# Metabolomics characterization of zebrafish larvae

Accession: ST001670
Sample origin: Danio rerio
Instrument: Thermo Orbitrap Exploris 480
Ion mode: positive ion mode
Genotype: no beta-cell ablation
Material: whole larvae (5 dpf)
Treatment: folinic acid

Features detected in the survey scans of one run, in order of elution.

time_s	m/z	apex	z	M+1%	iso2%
377	426.405	1.6e5	-	-	-
377	459.282	1.6e5	-	-	-
377	306.049	1.5e5	-	-	-
377	439.291	1.5e5	-	-	-
377	252.123	1.4e5	-	-	-
377	430.389	1.0e5	-	-	-
377	260.222	9.5e4	-	-	-
377	425.229	8.8e4	-	-	-
377	225.091	8.2e4	-	-	-
378	294.145	3.9e5	1	19	-
378	229.182	3.2e5	-	-	-
378	318.202	2.3e5	-	-	-
378	346.055	1.6e5	-	-	-
378	285.102	8.2e4	-	-	-
378	188.128	2.1e5	-	-	-
378	341.353	1.9e5	-	-	-
379	213.115	4.6e5	1	14	-
379	202.038	4.1e5	-	-	-
379	459.206	1.5e5	-	-	-
379	381.384	8.9e4	-	-	-
379	347.268	8.4e4	-	-	-
380	355.369	4.8e5	1	20	-
380	274.101	3.5e5	-	-	-
380	328.223	3.4e5	1	18	-
380	292.129	1.9e5	-	-	-
380	251.106	1.3e5	-	-	-
380	296.158	1.3e5	-	-	-
380	199.144	8.5e4	-	-	-
380	363.166	5.7e5	1	16	-
380	210.134	2.9e5	-	-	-
380	315.127	2.1e5	1	22	-
380	314.207	2.0e5	-	-	-
380	245.177	1.0e5	-	-	-
380	385.245	9.2e4	-	-	-
380	361.151	8.9e4	-	-	-
381	253.118	5.9e5	-	-	-
381	174.185	3.9e5	-	-	-
381	389.149	2.8e5	1	23	-
381	280.129	2.3e5	-	-	-
381	403.198	2.2e5	1	26	-
381	410.129	1.0e5	-	-	-
381	305.113	9.0e4	-	-	-
382	112.051	3.0e5	-	-	-
382	546.488	1.9e5	1	38	-
382	152.047	1.2e5	-	-	-
382	219.134	8.6e4	-	-	-
382	290.171	8.6e4	-	-	-
382	258.124	4.8e5	1	17	-
382	270.120	2.2e5	-	-	-
382	337.143	1.5e5	-	-	-
382	274.238	1.5e5	-	-	-
382	283.129	1.4e5	-	-	-
382	345.192	1.4e5	-	-	-
382	156.636	1.1e5	-	-	-
382	285.156	9.5e4	-	-	-
382	312.265	8.1e4	-	-	-
383	229.110	4.3e5	-	-	-
383	245.092	3.4e5	1	21	-
383	276.070	3.0e5	-	-	-
383	167.011	1.2e5	-	-	-
383	159.092	9.2e4	-	-	-
384	299.105	1.5e5	-	-	-
384	162.045	1.4e5	-	-	-
384	307.096	9.2e4	-	-	-
384	156.152	2.5e5	-	-	-
384	202.021	1.3e5	-	-	-
384	227.070	1.0e5	-	-	-
384	306.152	9.0e4	-	-	-
385	237.123	2.4e5	-	-	-
385	429.271	1.8e5	1	23	-
385	359.229	1.0e5	-	-	-
385	288.142	9.1e4	-	-	-
386	259.086	6.6e5	1	10	-
386	247.094	5.9e5	1	13	-
386	214.163	2.7e5	-	-	-
386	302.196	1.6e5	-	-	-
386	328.134	1.1e5	-	-	-
386	558.329	8.2e4	-	-	-
387	227.064	1.6e5	-	-	-
387	404.145	1.4e5	-	-	-
387	209.104	1.1e5	-	-	-
387	206.067	8.6e4	-	-	-
387	153.139	7.9e4	-	-	-
388	118.086	7.3e5	-	-	-
388	252.073	6.5e5	1	10	-
388	234.062	1.7e5	-	-	-
388	274.055	1.5e5	-	-	-
388	159.146	1.2e5	-	-	-
388	474.199	1.1e5	-	-	-
388	273.102	9.5e4	-	-	-
389	296.087	7.8e5	-	-	-
389	291.070	7.2e5	1	11	-
389	211.069	7.0e5	1	8	-
389	302.150	7.0e5	1	17	-
389	189.087	6.3e5	-	-	-
389	198.105	4.0e5	-	-	-
389	136.062	3.2e5	-	-	-
389	300.116	2.8e5	-	-	-
389	283.110	2.8e5	-	-	-
389	278.093	2.6e5	-	-	-
389	300.075	2.2e5	-	-	-
389	305.092	2.0e5	-	-	-
389	268.089	1.3e5	-	-	-
389	312.061	1.2e5	-	-	-
389	307.044	1.2e5	-	-	-
389	129.066	1.1e5	-	-	-
389	186.058	1.0e5	-	-	-
389	145.047	1.0e5	-	-	-
389	244.108	6.3e5	1	17	-
389	220.087	4.2e5	-	-	-
389	187.108	1.4e5	-	-	-
390	210.103	1.2e5	-	-	-
391	442.120	1.4e5	-	-	-
391	149.628	1.3e5	-	-	-
391	420.138	1.2e5	-	-	-
391	457.145	1.0e5	-	-	-
391	298.249	9.8e4	-	-	-
391	267.102	9.4e4	-	-	-
391	314.161	4.6e5	1	15	-
391	82.053	3.6e5	-	-	-
391	246.145	2.0e5	-	-	-
391	252.109	1.5e5	-	-	-
391	447.136	1.4e5	-	-	-
391	425.154	1.2e5	-	-	-
391	200.197	1.1e5	-	-	-
391	294.145	1.1e5	-	-	-
391	262.130	9.8e4	-	-	-
391	192.159	8.5e4	-	-	-
392	273.121	2.3e5	-	-	-
392	244.129	2.0e5	-	-	-
392	210.110	1.8e5	-	-	-
392	210.062	1.4e5	-	-	-
392	102.128	9.1e4	-	-	-
392	161.055	8.3e4	-	-	-
393	190.013	6.1e5	-	-	-
393	153.054	6.0e5	1	6	-
393	168.052	5.8e5	1	6	-
393	186.112	5.7e5	1	9	-
393	300.181	9.9e4	-	-	-
393	761.455	8.7e4	1	52	-
393	162.059	5.7e5	-	-	-
393	265.075	2.4e5	-	-	-
393	219.134	2.4e5	-	-	-
393	760.223	1.8e5	-	-	-
393	153.041	1.2e5	-	-	-
393	637.189	1.1e5	-	-	-
393	268.129	1.1e5	-	-	-
393	196.021	9.3e4	-	-	-
393	759.220	7.7e4	-	-	-
394	197.115	2.0e5	-	-	-
394	175.036	9.8e4	-	-	-
394	394.197	7.7e4	-	-	-
395	357.177	2.6e5	1	16	-
395	163.109	1.7e5	-	-	-
395	655.183	1.3e5	1	26	-
395	218.081	1.3e5	-	-	-
395	89.107	1.1e5	-	-	-
395	506.206	7.8e4	-	-	-
395	387.112	4.4e5	1	23	-
395	244.154	3.5e5	1	13	-
395	154.138	3.3e5	-	-	-
395	235.108	2.3e5	1	13	-
395	194.118	2.1e5	-	-	-
395	526.153	1.4e5	-	-	-
395	279.180	1.1e5	-	-	-
395	247.167	1.0e5	-	-	-
395	192.138	9.2e4	-	-	-
395	297.081	9.1e4	-	-	-
395	283.129	9.1e4	-	-	-
396	343.086	1.3e5	-	-	-
397	356.147	5.9e5	1	16	-
397	345.102	3.6e5	1	17	-
397	526.176	2.8e5	1	27	-
397	178.123	9.7e4	-	-	-
397	282.156	7.1e5	1	15	-
397	202.034	3.7e5	1	7	-
397	411.125	3.4e5	-	-	-
397	160.076	9.6e4	-	-	-
397	190.077	8.0e4	-	-	-
398	213.187	2.6e5	-	-	-
398	144.081	1.1e5	-	-	-
399	402.130	7.4e5	1	19	-
399	146.060	3.1e5	1	11	-
399	219.076	2.2e5	-	-	-
399	198.062	2.1e5	-	-	-
399	174.112	8.8e4	-	-	-
399	157.076	4.5e5	1	18	-
399	158.084	3.7e5	-	-	-
399	296.149	3.5e5	1	16	-
399	156.040	2.8e5	-	-	-
399	221.092	2.3e5	-	-	-
399	346.055	1.9e5	-	-	-
399	206.094	1.8e5	-	-	-
399	314.208	1.8e5	-	-	-
399	170.060	1.6e5	-	-	-
399	359.125	1.6e5	1	26	-
399	175.086	1.2e5	-	-	-
399	200.104	9.7e4	-	-	-
399	287.088	9.5e4	-	-	-
399	194.067	8.7e4	-	-	-
